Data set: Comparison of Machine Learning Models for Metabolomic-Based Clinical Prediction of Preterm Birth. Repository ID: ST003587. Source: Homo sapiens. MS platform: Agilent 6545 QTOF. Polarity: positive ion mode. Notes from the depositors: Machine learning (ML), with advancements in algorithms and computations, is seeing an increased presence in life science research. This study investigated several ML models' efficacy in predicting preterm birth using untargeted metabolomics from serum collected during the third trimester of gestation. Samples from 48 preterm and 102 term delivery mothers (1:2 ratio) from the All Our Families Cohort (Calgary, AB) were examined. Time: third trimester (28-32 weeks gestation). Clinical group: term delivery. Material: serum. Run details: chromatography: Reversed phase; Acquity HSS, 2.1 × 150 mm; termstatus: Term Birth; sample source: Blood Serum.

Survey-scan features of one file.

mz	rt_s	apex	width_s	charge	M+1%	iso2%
648.931	599	9.0e2	12	-	-	-
627.419	599	8.3e2	12	-	-	-
299.160	599	6.7e2	4	-	-	-
957.630	599	6.2e2	15	-	-	-
317.208	599	5.7e2	8	-	-	-
534.660	599	5.6e2	13	-	-	-
449.147	599	5.3e2	3	-	-	-
161.096	599	9.7e2	4	-	-	-
215.106	599	9.0e2	4	-	-	-
332.221	599	7.8e2	4	-	-	-
107.967	599	5.9e2	20	-	-	-
141.958	599	5.0e2	22	-	-	-
206.101	599	8.4e2	5	-	-	-
370.257	600	1.9e3	4	1	28	-
488.835	600	5.5e2	11	-	-	-
491.312	600	1.8e3	12	-	-	-
479.318	600	1.4e3	12	2	51	-
321.166	600	5.3e2	4	-	-	-
626.918	600	1.2e3	11	1	35	-
570.354	600	7.9e2	5	-	-	-
618.404	600	5.3e2	13	-	-	-
491.814	600	5.3e2	11	-	-	-
487.832	601	3.2e3	11	-	-	-
519.985	601	8.3e2	12	-	-	-
201.975	601	7.0e2	12	-	-	-
331.187	601	3.0e3	7	1	20	-
124.964	601	7.4e2	130	-	-	-
305.207	601	5.3e2	10	-	-	-
69.994	602	2.8e3	133	-	-	-
157.083	602	7.9e2	20	-	-	-
476.273	602	2.7e3	4	1	20	-
539.317	602	2.1e3	8	-	-	-
246.623	602	1.7e3	4	2	20	-
495.292	602	9.6e2	5	-	-	-
269.208	603	1.0e3	8	-	-	-
235.167	603	6.0e2	5	-	-	-
257.150	603	5.0e2	3	-	-	-
674.503	604	1.0e3	11	1	38	-
457.808	604	7.2e2	11	-	-	-
329.208	604	2.8e3	3	1	17	-
465.819	604	2.8e3	13	2	48	-
490.634	604	1.1e3	15	-	-	-
596.391	604	7.6e2	12	2	66	-
429.142	604	6.9e2	4	-	-	-
327.192	605	1.3e3	5	-	-	-
359.218	605	9.7e2	3	-	-	-
331.222	605	5.4e2	7	-	-	-
505.309	605	1.0e3	10	3	67	-
313.233	605	5.2e2	21	-	-	-
467.260	605	3.4e3	6	1	23	-
140.068	605	2.1e3	9	-	-	-
604.905	605	1.7e3	13	2	61	-
279.194	605	7.4e2	5	-	-	-
202.590	605	5.2e2	3	-	-	-
618.245	606	6.4e2	7	1	40	-
297.146	607	2.5e3	6	-	-	-
597.279	607	1.1e3	8	-	-	-
276.633	607	1.0e3	6	2	31	-
295.642	607	1.0e3	5	-	-	-
522.795	607	9.2e2	4	2	63	-
808.474	607	7.4e2	4	-	-	-
765.986	607	3.3e3	3	2	85	-
913.605	607	1.8e3	10	1	40	-
457.305	607	1.3e3	12	-	-	-
762.977	607	1.2e3	3	2	72	-
526.301	607	8.6e2	4	-	-	-
799.978	607	5.5e2	3	2	100	-
580.290	607	1.9e3	6	-	-	-
524.298	607	1.4e3	4	2	55	-
298.144	607	1.4e3	6	2	35	-
296.145	607	9.1e2	5	-	-	-
962.591	607	8.1e2	3	1	51	-
604.300	607	7.6e2	6	-	-	-
790.994	607	6.8e2	4	-	-	-
313.670	607	5.6e2	6	-	-	-
269.642	607	5.4e2	8	-	-	-
534.293	608	9.3e2	5	1	47	-
595.255	608	7.2e2	6	-	-	-
808.975	608	6.6e2	4	-	-	-
724.458	608	8.2e2	10	2	65	-
293.156	608	6.9e2	7	-	-	-
791.495	608	5.3e2	3	-	-	-
603.297	609	2.8e3	6	-	-	-
540.317	609	1.1e3	6	2	53	-
297.647	609	1.1e3	6	-	-	-
521.329	609	6.8e2	5	-	-	-
389.228	609	5.0e2	10	-	-	-
445.312	609	1.7e3	7	-	-	-
574.378	609	8.2e2	12	-	-	-
292.654	609	1.9e3	6	-	-	-
98.984	610	1.8e3	7	-	-	-
583.393	610	1.1e3	13	2	41	-
298.176	610	7.3e2	4	-	-	-
267.171	610	3.3e3	4	-	-	-
312.228	610	1.1e3	4	-	-	-
490.968	610	6.5e2	17	-	-	-
869.578	611	2.5e3	11	1	40	12
582.892	611	2.0e3	14	-	-	-
605.327	611	6.8e2	3	-	-	-
574.881	611	5.7e2	15	-	-	-
365.265	612	6.3e2	3	-	-	-
341.207	612	8.3e2	4	-	-	-
630.476	612	9.2e2	10	1	33	-
443.806	613	2.7e3	12	2	42	-
475.959	613	1.2e3	11	3	68	-
561.882	613	5.9e2	12	-	-	-
435.292	613	1.1e3	11	2	50	-
371.218	613	6.0e2	4	-	-	-
552.365	613	1.2e3	11	-	-	-
702.443	613	1.2e3	13	-	-	-
636.435	614	2.4e3	10	1	21	-
699.965	614	5.2e2	13	-	-	-
560.879	614	2.6e3	12	2	56	-
544.336	614	1.7e3	5	1	27	-
366.298	614	8.5e2	4	-	-	-
280.654	614	1.2e3	5	2	40	-
702.944	614	8.4e2	13	-	-	-
349.160	614	6.6e2	4	-	-	-
321.240	614	5.9e2	6	-	-	-
319.223	615	1.5e3	6	1	24	-
461.618	615	8.8e2	13	-	-	-
552.868	616	6.3e2	13	-	-	-
554.007	616	5.4e2	13	-	-	-
84.960	616	1.1e3	63	-	-	-
413.279	616	8.1e2	11	-	-	-
410.255	616	5.7e2	4	-	-	-
474.306	616	5.6e2	13	3	61	-
680.430	617	1.9e3	13	1	30	-
826.556	617	1.4e3	11	-	-	-
461.283	617	1.2e3	12	-	-	-
678.453	618	6.1e2	15	-	-	-
542.347	618	1.8e3	13	-	-	-
204.138	618	1.6e3	4	-	-	-
92.504	618	5.8e2	18	-	-	-
709.468	618	5.5e2	4	-	-	-
70.991	619	1.1e3	87	-	-	-
243.135	619	9.3e2	4	-	-	-
293.207	619	6.6e2	9	-	-	-
349.197	619	2.9e3	3	1	17	-
421.793	619	1.9e3	12	-	-	-
539.367	619	1.5e3	12	2	44	-
372.272	619	6.8e2	3	-	-	-
677.952	619	7.4e2	12	-	-	-
680.932	620	1.3e3	13	-	-	-
665.442	620	1.2e3	4	-	-	-
655.939	620	1.1e3	13	1	31	-
446.942	620	6.0e2	11	-	-	-
820.596	620	5.7e2	11	-	-	-
538.866	620	3.0e3	13	-	-	-
530.353	620	1.3e3	11	2	67	-
422.294	620	9.3e2	11	-	-	-
658.417	621	2.9e3	12	-	-	-
502.288	621	8.4e2	4	-	-	-
539.332	621	6.7e2	11	-	-	-
259.631	621	5.4e2	4	-	-	-
480.306	621	2.5e3	4	1	22	-
586.450	621	7.0e2	11	-	-	-
658.919	622	1.9e3	12	2	45	-
539.666	622	6.3e2	11	3	53	-
520.835	622	5.7e2	13	-	-	-
621.416	622	1.7e3	4	1	30	-
656.441	622	7.6e2	14	-	-	-
178.088	622	1.0e3	3	2	31	-
524.657	622	7.1e2	13	3	86	-
438.296	623	1.4e3	4	1	25	-
446.608	623	7.4e2	12	-	-	-
572.433	623	6.7e2	3	-	-	-
354.262	623	6.5e2	4	-	-	-
577.391	623	2.5e3	4	1	30	-
194.593	623	2.7e3	3	2	20	-
399.174	623	9.7e2	4	-	-	-
333.166	623	6.4e2	4	-	-	-
508.842	624	7.2e2	15	-	-	-
517.354	624	1.8e3	12	-	-	-
249.184	624	1.2e3	4	-	-	-
285.152	624	2.3e3	4	2	37	-
637.407	624	9.8e2	15	2	39	-
528.408	624	8.0e2	5	-	-	-
516.853	625	3.1e3	14	-	-	-
569.298	625	1.1e3	4	-	-	-
285.203	625	1.0e3	4	-	-	-
548.377	625	2.2e3	4	1	29	-
576.408	625	1.6e3	4	-	-	-
508.338	625	1.4e3	14	-	-	-
513.340	625	1.3e3	3	-	-	-
575.316	625	6.6e2	3	-	-	-
399.780	625	6.0e2	12	-	-	-
484.382	625	1.1e3	4	1	26	-
263.197	625	9.7e2	15	-	-	-
365.134	625	8.6e2	4	-	-	-
633.926	626	1.5e3	13	2	65	-
104.106	626	1.2e3	5	-	-	-
290.639	626	6.3e2	6	-	-	-
550.315	626	5.1e2	6	-	-	-
292.283	626	5.1e2	4	-	-	-
509.981	626	9.4e2	15	-	-	-
440.356	626	9.1e2	4	-	-	-
776.570	626	7.6e2	11	-	-	-
290.141	626	5.3e2	7	-	-	-
336.310	627	9.8e2	4	-	-	-
606.306	627	7.4e2	5	-	-	-
92.504	627	5.1e2	4	-	-	-
247.226	627	7.3e2	5	-	-	-
533.147	627	6.1e2	3	-	-	-
291.252	627	5.3e2	5	-	-	-
623.295	627	5.1e2	5	-	-	-
331.223	627	3.2e3	7	1	23	-
289.640	627	1.5e3	6	-	-	-
517.856	627	6.5e2	12	-	-	-
451.228	627	6.4e2	3	-	-	-
308.278	627	5.9e2	4	-	-	-
629.312	627	5.1e2	6	-	-	-
396.332	627	5.0e2	2	-	-	-
402.759	628	2.0e3	13	-	-	-
510.315	628	6.6e2	16	3	62	-
396.329	628	6.3e2	4	-	-	-
317.207	628	7.4e2	5	-	-	-
480.343	629	1.3e3	6	-	-	-
352.304	629	5.2e2	4	-	-	-
354.298	629	5.2e2	6	-	-	-
753.476	629	5.4e2	15	-	-	-
482.358	629	1.7e3	7	1	24	-
545.378	629	1.1e3	3	1	31	-
418.740	629	5.0e2	3	-	-	-
504.350	630	2.5e3	4	-	-	-
327.249	630	1.2e3	4	-	-	-
971.646	630	7.1e2	12	-	-	-
459.293	630	3.5e3	3	-	-	-
161.096	630	2.4e3	4	-	-	-
249.124	630	1.6e3	4	2	31	-
57.069	630	7.0e2	4	-	-	-
258.111	630	5.5e2	4	-	-	-
441.282	630	5.4e2	3	-	-	-
476.320	630	3.3e3	3	1	21	-
503.257	630	9.3e2	3	-	-	-
300.089	630	5.5e2	3	-	-	-
575.332	631	2.4e3	4	1	31	-
277.179	631	1.2e3	4	-	-	-
203.106	631	1.0e3	4	-	-	-
505.352	631	6.9e2	3	-	-	-
731.463	631	6.6e2	13	-	-	-
367.147	631	6.1e2	3	-	-	-
361.130	631	5.8e2	3	-	-	-
259.063	631	5.7e2	3	-	-	-
315.135	631	2.7e3	4	1	19	-
199.093	631	1.3e3	4	2	23	-
460.296	631	8.1e2	4	-	-	-
603.399	631	6.0e2	12	2	73	-
494.840	632	3.2e3	12	2	54	-
371.218	632	8.3e2	6	-	-	-
547.380	632	2.9e3	8	-	-	-
486.326	632	1.2e3	12	2	59	-
738.503	633	2.1e3	10	1	21	-
611.913	633	1.8e3	13	2	57	-
615.394	633	1.2e3	12	-	-	-
732.544	633	8.0e2	11	1	43	-
254.247	633	5.7e2	4	-	-	-
495.306	634	1.0e3	13	3	84	-
495.842	634	5.5e2	13	-	-	-
140.951	634	6.9e2	85	-	-	-
380.244	634	1.3e3	10	2	57	-
283.223	634	1.1e3	5	-	-	-
493.654	634	6.3e2	10	-	-	-
731.966	634	5.5e2	13	-	-	-
345.202	635	1.6e3	4	-	-	-
593.380	636	1.6e3	12	-	-	-
91.007	636	8.9e2	88	-	-	-
581.385	636	6.7e2	15	-	-	-
590.401	636	1.5e3	12	2	39	-
480.630	636	1.1e3	14	3	84	-
473.829	636	5.7e2	11	-	-	-
709.953	637	8.2e2	13	-	-	-
581.890	637	5.5e2	14	-	-	-
558.679	637	5.2e2	13	3	100	-
361.233	638	5.2e2	4	-	-	-
472.827	638	2.7e3	12	2	53	-
589.900	638	1.9e3	14	-	-	-
317.207	638	1.4e3	3	1	23	-
399.197	639	1.2e3	4	1	24	-
367.186	639	5.8e2	4	-	-	-
709.451	639	1.1e3	14	-	-	-
335.182	639	3.1e3	4	1	18	-
464.312	639	1.5e3	11	1	25	-
236.164	639	1.3e3	4	-	-	-
399.249	640	2.4e3	3	1	18	-
927.620	640	9.7e2	12	-	-	-
262.143	640	2.0e3	4	-	-	-
199.093	640	1.6e3	4	-	-	-
161.096	640	6.6e2	4	-	-	-
444.306	640	6.6e2	3	-	-	-
178.580	640	2.9e3	4	2	16	-
101.950	641	1.2e3	66	-	-	-
142.976	641	1.1e3	43	-	-	-
464.816	641	5.6e2	14	-	-	-
299.197	641	5.5e2	13	-	-	-
91.504	642	2.7e3	164	-	-	-
687.438	642	1.7e3	12	2	68	-
568.388	642	1.3e3	13	-	-	-
283.223	642	1.2e3	6	-	-	-
465.955	642	9.1e2	14	-	-	-
559.373	642	7.4e2	13	-	-	-
688.518	642	6.9e2	11	-	-	-
567.887	643	2.5e3	13	1	23	-
694.477	643	1.7e3	10	-	-	-
311.197	643	5.3e2	16	-	-	-
442.300	643	8.7e2	11	-	-	-
466.289	644	8.9e2	8	-	-	-
544.004	644	6.2e2	11	-	-	-
454.294	644	1.1e3	13	-	-	-
884.597	644	7.2e2	12	-	-	-
559.878	644	5.2e2	17	-	-	-
503.353	645	1.0e3	7	-	-	-
883.594	645	1.5e3	11	-	-	-
373.233	646	7.3e2	5	-	-	-
685.461	646	5.5e2	14	-	-	-
331.187	646	9.3e2	4	-	-	-
371.276	646	8.8e2	11	-	-	-
450.814	646	2.6e3	11	2	41	-
665.926	647	1.5e3	13	-	-	-
684.960	647	7.3e2	11	-	-	-
529.663	647	5.6e2	11	3	55	-
546.375	648	1.5e3	13	-	-	-
549.355	648	1.4e3	13	-	-	-
662.947	648	8.8e2	13	2	69	-
665.425	648	2.4e3	14	1	30	-
335.124	648	1.5e3	4	1	24	-
281.171	648	1.3e3	6	-	-	-
529.329	648	7.0e2	15	-	-	-
451.280	648	6.3e2	13	3	69	-
508.374	649	8.4e2	8	-	-	-
367.186	649	1.2e3	5	-	-	-
567.349	649	1.2e3	5	-	-	-
343.223	649	7.3e2	10	-	-	-
537.360	650	9.4e2	12	-	-	-
545.874	650	2.4e3	12	1	31	-
295.166	651	1.5e3	4	-	-	-
537.865	651	5.5e2	16	-	-	-
92.503	651	5.3e2	96	-	-	-
409.197	652	1.8e3	4	1	21	-
641.435	652	8.1e2	13	-	-	-
649.448	653	3.0e3	9	-	-	-
514.653	653	7.1e2	13	-	-	-
643.913	654	2.0e3	13	2	40	-
428.800	654	1.5e3	11	2	41	-
650.450	654	8.5e2	10	-	-	-
292.232	654	1.3e3	4	-	-	-
643.412	655	3.2e3	12	-	-	-
527.341	655	1.3e3	15	-	-	-
314.304	655	9.9e2	3	-	-	-
839.568	655	2.1e3	10	1	41	-
640.934	655	1.2e3	13	1	27	-
339.156	655	1.7e3	4	-	-	-
515.347	655	9.0e2	12	-	-	-
518.366	655	8.2e2	3	-	-	-
514.988	655	6.4e2	12	-	-	-
341.152	656	7.8e2	4	-	-	-
465.244	656	5.5e2	4	-	-	-
695.395	656	5.2e2	3	-	-	-
329.207	656	5.1e2	7	-	-	-
524.362	656	1.2e3	15	-	-	-
738.472	656	5.7e2	10	2	75	-
515.853	657	5.0e2	18	-	-	-
579.291	657	2.9e3	4	1	34	-
523.861	658	2.7e3	12	1	20	-
499.978	658	6.9e2	14	3	95	-
409.197	658	1.8e3	6	-	-	-
411.092	658	1.3e3	4	-	-	-
200.083	659	5.8e2	4	-	-	-
619.422	660	8.8e2	14	2	42	-
621.399	660	3.4e3	12	2	65	-
635.432	660	6.0e2	3	-	-	-
591.405	661	8.7e2	4	1	36	-
618.921	662	1.2e3	14	-	-	-
493.334	662	6.9e2	12	-	-	-
485.637	662	5.0e2	14	3	52	-
795.542	662	2.1e3	11	-	-	-
354.262	662	6.2e2	5	-	-	-
505.329	663	1.1e3	13	-	-	-
716.458	663	7.5e2	12	2	72	-
409.265	663	2.7e3	11	2	41	-
353.207	663	2.1e3	3	1	21	-
547.379	663	1.6e3	4	1	29	-
796.545	663	8.8e2	11	-	-	-
493.838	664	5.0e2	11	-	-	-
501.848	664	2.3e3	11	2	59	-
203.970	664	5.0e2	80	-	-	-
485.303	665	7.1e2	14	-	-	-
503.353	665	2.4e3	4	-	-	-
605.421	665	1.4e3	9	1	30	-
498.398	665	5.2e2	5	-	-	-
596.907	665	1.4e3	13	2	66	-
327.229	666	2.6e3	3	1	17	-
331.223	666	1.7e3	6	1	28	-
459.327	666	3.2e3	4	1	20	-
600.389	668	9.7e2	12	-	-	-
350.325	668	6.1e2	3	-	-	-
694.445	668	8.9e2	13	2	79	-
470.627	669	6.3e2	12	3	87	-
186.583	669	6.3e2	3	-	-	-
223.988	670	5.5e2	100	-	-	-
